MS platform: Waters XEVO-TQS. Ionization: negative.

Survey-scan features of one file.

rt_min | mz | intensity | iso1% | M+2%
7.47 | 392.241 | 1.7e6 | - | -
7.47 | 383.215 | 1.6e6 | - | -
7.47 | 293.209 | 1.6e6 | - | -
7.47 | 204.927 | 1.4e6 | - | -
7.47 | 204.735 | 1.4e6 | - | -
7.51 | 294.169 | 4.6e6 | - | -
7.51 | 217.283 | 4.6e6 | - | -
7.51 | 311.326 | 4.6e6 | - | -
7.51 | 164.786 | 2.9e6 | - | -
7.51 | 324.641 | 2.9e6 | - | -
7.51 | 178.614 | 2.9e6 | - | -
7.51 | 94.680 | 2.3e6 | - | -
7.51 | 204.351 | 2.3e6 | - | -
7.51 | 172.916 | 2.2e6 | - | -
7.51 | 401.331 | 2.1e6 | - | -
7.55 | 61.899 | 3.1e6 | - | -
7.55 | 392.625 | 2.9e6 | - | -
7.55 | 61.579 | 2.7e6 | - | -
7.55 | 394.610 | 2.0e6 | - | -
7.60 | 62.027 | 4.2e6 | - | -
7.60 | 61.643 | 3.5e6 | - | -
7.60 | 62.091 | 3.4e6 | - | -
7.60 | 61.515 | 3.2e6 | - | -
7.60 | 62.219 | 2.8e6 | - | -
7.60 | 207.296 | 2.6e6 | - | -
7.64 | 62.155 | 4.0e6 | - | -
7.64 | 164.722 | 3.7e6 | - | -
7.64 | 141.097 | 3.6e6 | - | -
7.64 | 165.106 | 3.6e6 | - | -
7.64 | 282.646 | 3.5e6 | - | -
7.64 | 61.963 | 3.1e6 | - | -
7.64 | 165.042 | 3.1e6 | - | -
7.64 | 178.870 | 2.9e6 | - | -
7.64 | 165.234 | 2.3e6 | - | -
7.64 | 399.155 | 2.2e6 | - | -
7.64 | 164.914 | 2.1e6 | - | -
7.64 | 449.917 | 1.7e6 | - | -
7.69 | 95.128 | 4.7e6 | - | -
7.69 | 283.606 | 4.5e6 | - | -
7.69 | 311.518 | 2.2e6 | - | -
